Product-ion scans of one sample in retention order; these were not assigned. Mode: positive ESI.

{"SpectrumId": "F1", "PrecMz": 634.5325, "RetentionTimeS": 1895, "mz": [304.260, 305.263, 353.266, 354.270, 355.271], "intensity": [320, 79, 1000, 278, 34]}

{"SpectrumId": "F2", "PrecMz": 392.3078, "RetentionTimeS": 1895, "mz": [105.070, 110.060, 116.055, 118.042, 128.981, 149.024, 281.177, 299.186, 300.191, 311.259, 313.270, 314.283, 315.150, 317.197, 318.199, 320.204, 327.192, 331.248, 347.191, 358.279, 359.268, 360.250, 361.281, 375.301, 376.296, 389.332, 390.318, 392.313], "intensity": [7, 20, 26, 7, 7, 13, 58, 115, 19, 9, 10, 11, 20, 101, 15, 13, 23, 8, 11, 14, 8, 8, 7, 17, 9, 12, 158, 1000]}

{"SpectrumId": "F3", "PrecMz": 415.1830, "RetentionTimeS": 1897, "mz": [116.051, 172.116, 295.190, 297.207, 300.141, 313.202, 314.201, 331.213, 345.240, 387.238, 413.316], "intensity": [332, 89, 100, 46, 50, 176, 46, 124, 72, 31, 1000]}

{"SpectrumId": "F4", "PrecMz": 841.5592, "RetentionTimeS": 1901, "mz": [271.155, 345.237, 371.181, 409.335, 415.193, 417.282, 419.356, 424.304, 449.338, 474.353, 477.343, 478.270, 479.302, 481.353, 496.491, 501.295, 515.271, 535.343, 681.415, 709.489, 728.171, 756.482, 757.465, 798.451, 808.523, 809.046, 810.064, 841.566], "intensity": [13, 14, 15, 14, 20, 13, 72, 13, 16, 21, 13, 13, 12, 21, 14, 12, 13, 14, 15, 16, 13, 19, 14, 13, 30, 22, 13, 1000]}

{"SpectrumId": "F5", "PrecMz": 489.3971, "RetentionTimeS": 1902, "mz": [325.271, 353.265, 409.272, 413.274, 427.271, 431.370, 443.275, 457.369, 468.277, 471.347, 487.363, 489.397], "intensity": [16, 16, 9, 17, 9, 9, 9, 13, 9, 10, 277, 1000]}

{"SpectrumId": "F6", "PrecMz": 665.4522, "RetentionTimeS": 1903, "mz": [299.181, 311.294, 312.291, 325.267, 387.239, 623.382, 662.455, 662.938, 663.100, 663.444, 663.945, 665.457], "intensity": [9, 29, 8, 6, 8, 15, 37, 46, 5, 91, 11, 1000]}

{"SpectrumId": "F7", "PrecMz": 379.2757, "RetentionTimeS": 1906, "mz": [281.180, 299.186, 301.142, 302.138, 322.224, 377.290], "intensity": [65, 70, 1000, 254, 57, 440]}

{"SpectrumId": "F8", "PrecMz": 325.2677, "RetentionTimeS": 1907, "mz": [91.049, 95.074, 97.101, 103.052, 105.064, 111.076, 114.109, 120.105, 147.018, 155.939, 267.118, 277.092, 280.186, 281.185, 282.200, 295.111, 299.189, 299.794, 300.196, 303.200, 309.106, 313.105, 313.274, 317.197, 318.193, 322.963, 323.255, 325.269], "intensity": [14, 13, 10, 16, 17, 9, 10, 9, 8, 8, 12, 10, 10, 172, 26, 18, 281, 9, 16, 10, 9, 25, 11, 260, 12, 11, 226, 1000]}

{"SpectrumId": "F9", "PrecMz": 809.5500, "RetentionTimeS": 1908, "mz": [103.071, 312.189, 345.243, 346.239, 351.206, 369.225, 379.283, 391.274, 409.325, 413.265, 418.321, 423.312, 424.298, 455.348, 457.320, 461.391, 471.340, 475.372, 481.316, 509.320, 677.480, 678.478, 688.420, 742.484, 765.485, 781.566, 796.155, 809.556], "intensity": [35, 22, 21, 22, 20, 24, 27, 23, 62, 23, 28, 74, 23, 24, 65, 27, 56, 28, 37, 36, 156, 22, 21, 44, 20, 25, 21, 1000]}

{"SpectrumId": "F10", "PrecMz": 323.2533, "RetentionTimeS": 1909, "mz": [91.053, 93.065, 95.087, 97.098, 98.052, 112.105, 122.917, 135.118, 138.996, 155.071, 158.120, 225.157, 230.953, 261.209, 265.067, 266.179, 277.110, 280.247, 291.059, 299.184, 304.201, 308.232, 311.083, 318.206, 321.127, 321.231, 321.728, 323.252], "intensity": [19, 17, 18, 15, 12, 12, 15, 12, 16, 14, 13, 14, 14, 16, 14, 14, 54, 20, 13, 19, 22, 13, 13, 15, 14, 24, 12, 1000]}

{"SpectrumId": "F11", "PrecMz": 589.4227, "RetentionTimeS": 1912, "mz": [586.501, 587.432, 589.427], "intensity": [8, 11, 1000]}

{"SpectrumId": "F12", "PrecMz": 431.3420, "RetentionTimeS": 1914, "mz": [309.201, 310.199, 327.219, 328.220, 345.231, 346.240, 355.264, 375.208, 383.239, 385.259, 399.322, 400.320, 401.172, 401.307, 403.270, 419.187, 429.306, 431.344], "intensity": [18, 13, 66, 23, 37, 13, 21, 16, 12, 9, 289, 72, 18, 15, 12, 9, 88, 1000]}

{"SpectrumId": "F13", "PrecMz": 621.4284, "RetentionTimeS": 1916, "mz": [139.072, 155.070, 271.148, 325.273, 343.211, 369.297, 521.306, 522.312, 535.322, 618.432, 618.919, 619.196, 619.415, 619.716, 621.432], "intensity": [13, 6, 6, 9, 6, 8, 16, 5, 9, 18, 14, 5, 54, 17, 1000]}

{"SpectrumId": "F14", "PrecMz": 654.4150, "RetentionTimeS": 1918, "mz": [103.072, 301.147, 325.258, 343.207, 369.289, 395.291, 413.287, 485.314, 566.333, 587.392, 588.392, 589.421, 615.420, 621.398, 621.925, 629.425, 630.382, 636.888, 639.402, 639.653, 639.923, 651.187, 651.433, 651.659, 651.927, 652.122, 652.438, 654.424], "intensity": [14, 17, 19, 12, 14, 13, 10, 10, 10, 15, 11, 10, 9, 12, 10, 13, 10, 10, 31, 34, 23, 13, 163, 19, 20, 11, 164, 1000]}

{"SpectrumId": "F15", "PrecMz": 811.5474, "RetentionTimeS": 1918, "mz": [103.070, 147.094, 357.236, 369.298, 371.170, 388.230, 405.298, 409.324, 413.314, 423.309, 428.298, 431.288, 433.360, 455.320, 457.312, 467.365, 478.322, 669.386, 743.501, 744.481, 744.990, 766.836, 767.178, 767.508, 779.492, 780.023, 809.591, 811.552], "intensity": [21, 10, 16, 49, 11, 9, 16, 26, 18, 16, 9, 11, 13, 13, 23, 10, 11, 12, 10, 12, 18, 18, 28, 21, 18, 12, 11, 1000]}

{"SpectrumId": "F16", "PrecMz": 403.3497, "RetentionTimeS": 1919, "mz": [103.050, 120.079, 121.086, 125.091, 166.087, 295.199, 313.204, 317.168, 325.273, 326.270, 327.257, 331.211, 332.225, 373.282, 401.308, 403.351], "intensity": [58, 322, 26, 10, 17, 23, 50, 32, 144, 24, 10, 44, 12, 15, 163, 1000]}

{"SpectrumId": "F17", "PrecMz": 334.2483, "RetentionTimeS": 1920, "mz": [91.052, 93.056, 105.064, 106.064, 115.049, 118.063, 119.082, 120.080, 131.078, 132.080, 133.096, 134.096, 143.065, 144.079, 157.082, 158.098, 170.107, 262.157, 263.169, 264.164, 278.190, 279.185, 292.199, 303.226, 304.206, 316.199, 332.239, 334.252], "intensity": [9, 5, 11, 105, 7, 14, 86, 44, 6, 5, 17, 18, 6, 16, 7, 20, 5, 20, 10, 10, 30, 7, 6, 6, 5, 6, 16, 1000]}

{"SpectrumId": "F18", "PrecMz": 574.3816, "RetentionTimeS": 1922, "mz": [110.059, 305.243, 307.207, 325.205, 347.200, 355.204, 363.290, 365.331, 399.273, 437.247, 441.334, 477.279, 497.326, 499.321, 501.298, 529.328, 531.316, 544.329, 545.329, 546.342, 552.691, 559.330, 571.411, 571.689, 572.041, 572.407, 572.482, 572.744], "intensity": [244, 217, 194, 338, 218, 205, 260, 193, 473, 404, 232, 366, 194, 191, 247, 233, 281, 480, 347, 218, 290, 416, 885, 374, 407, 1000, 854, 314]}

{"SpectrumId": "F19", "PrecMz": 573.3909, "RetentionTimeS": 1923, "mz": [103.072, 307.198, 325.209, 501.305, 559.341, 570.355, 570.613, 570.901, 571.040, 571.416, 571.740], "intensity": [281, 227, 335, 258, 257, 514, 451, 274, 614, 1000, 492]}

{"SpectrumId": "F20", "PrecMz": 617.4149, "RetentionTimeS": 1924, "mz": [103.073, 325.197, 400.365, 521.302, 535.324, 549.339, 571.408, 581.376, 597.374, 599.382, 599.625, 601.390, 603.166, 603.365, 603.981, 604.180, 604.372, 605.363, 606.795, 607.391, 614.147, 614.402, 614.718, 614.898, 615.068, 615.406, 615.567, 615.747], "intensity": [149, 92, 153, 266, 243, 106, 142, 114, 108, 112, 130, 94, 93, 88, 134, 143, 89, 97, 116, 96, 102, 269, 529, 165, 464, 1000, 398, 382]}

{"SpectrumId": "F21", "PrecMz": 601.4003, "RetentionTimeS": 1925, "mz": [95.078, 103.068, 109.101, 145.056, 301.149, 329.180, 359.255, 379.296, 389.230, 391.268, 395.385, 465.292, 483.373, 533.332, 570.382, 574.520, 581.384, 584.617, 584.864, 586.377, 587.037, 587.401, 598.394, 598.899, 599.122, 599.411, 599.617, 601.408], "intensity": [8, 15, 7, 8, 8, 9, 9, 12, 8, 8, 10, 8, 9, 8, 9, 8, 17, 11, 13, 8, 10, 8, 37, 58, 40, 91, 42, 1000]}

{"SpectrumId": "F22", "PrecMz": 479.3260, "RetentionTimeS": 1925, "mz": [95.079, 107.091, 109.108, 110.054, 270.222, 311.232, 329.232, 353.228, 371.231, 379.270, 389.237, 390.251, 391.246, 399.271, 403.340, 407.154, 407.322, 414.277, 421.210, 422.186, 423.210, 435.361, 443.345, 444.348, 445.370, 449.342, 476.383, 477.346], "intensity": [67, 63, 60, 52, 77, 57, 70, 64, 62, 67, 386, 109, 55, 56, 89, 80, 55, 52, 53, 61, 156, 65, 104, 64, 77, 56, 143, 1000]}

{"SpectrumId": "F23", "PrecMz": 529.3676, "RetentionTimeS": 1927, "mz": [285.188, 471.233, 526.528, 527.386, 527.532], "intensity": [120, 113, 930, 1000, 886]}

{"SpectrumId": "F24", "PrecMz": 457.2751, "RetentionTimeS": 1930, "mz": [299.260, 321.239, 379.280, 455.333], "intensity": [106, 45, 108, 1000]}

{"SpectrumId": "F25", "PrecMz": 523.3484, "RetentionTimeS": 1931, "mz": [315.135, 345.164, 421.180, 447.373, 468.226, 469.234, 470.231, 520.480, 521.366], "intensity": [75, 48, 37, 55, 1000, 317, 50, 112, 247]}

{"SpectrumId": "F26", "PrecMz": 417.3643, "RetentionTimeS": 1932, "mz": [313.204, 373.207, 391.217, 415.351, 417.370], "intensity": [7, 9, 9, 107, 1000]}

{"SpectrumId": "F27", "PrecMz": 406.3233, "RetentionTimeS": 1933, "mz": [103.052, 119.089, 121.064, 123.115, 259.139, 274.142, 288.124, 295.193, 296.197, 303.158, 313.203, 314.211, 316.203, 317.163, 329.174, 331.217, 332.220, 333.239, 335.202, 336.258, 341.212, 351.121, 359.213, 360.213, 373.251, 375.278, 404.342, 406.326], "intensity": [11, 8, 26, 10, 10, 11, 31, 41, 11, 21, 119, 21, 8, 25, 53, 107, 17, 9, 8, 9, 11, 19, 40, 21, 19, 12, 117, 1000]}

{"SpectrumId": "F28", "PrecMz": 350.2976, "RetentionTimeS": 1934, "mz": [97.022, 109.093, 110.097, 111.070, 113.020, 121.095, 124.075, 125.074, 130.159, 154.066, 156.077, 170.821, 185.117, 257.121, 274.120, 276.168, 279.091, 291.219, 292.103, 295.221, 307.215, 309.202, 317.296, 318.219, 320.180, 321.246, 348.259, 350.300], "intensity": [8, 12, 10, 10, 8, 18, 37, 8, 8, 11, 10, 8, 9, 10, 11, 8, 15, 9, 8, 10, 8, 8, 10, 9, 11, 9, 60, 1000]}

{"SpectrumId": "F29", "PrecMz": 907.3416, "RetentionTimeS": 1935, "mz": [103.068, 332.856, 357.208, 360.239, 388.915, 409.325, 423.314, 437.338, 447.373, 451.334, 452.298, 462.305, 481.331, 483.342, 503.310, 508.362, 515.273, 517.355, 529.339, 571.336, 619.375, 864.555, 864.843, 865.981, 875.080, 876.070, 888.202, 888.578], "intensity": [363, 301, 301, 305, 282, 507, 686, 399, 368, 727, 341, 399, 305, 354, 309, 292, 336, 282, 318, 345, 296, 502, 323, 327, 345, 386, 542, 1000]}

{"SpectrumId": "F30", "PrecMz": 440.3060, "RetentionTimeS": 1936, "mz": [95.079, 105.068, 109.094, 116.050, 119.081, 158.092, 285.183, 313.197, 331.216, 361.302, 363.282, 365.265, 367.275, 371.159, 405.176, 405.329, 406.294, 407.245, 408.268, 409.271, 422.333, 423.346, 424.313, 425.330, 433.208, 437.313, 438.053, 438.321], "intensity": [39, 60, 46, 37, 49, 37, 128, 58, 58, 47, 74, 40, 73, 111, 41, 62, 87, 72, 46, 72, 68, 38, 44, 51, 40, 98, 43, 1000]}

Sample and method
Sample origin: Streptomyces
Acquired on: GCT
Study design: Streptomyces isolates were obtained from marine sponges around an island and profiled by mass spectrometry. The runs are four different isolates without replicates or a designed comparison.
Sample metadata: setting: marine sponge-associated; material: bacterial culture isolated from marine sponge
Project: Streptomyces from around Sabang island
Accession: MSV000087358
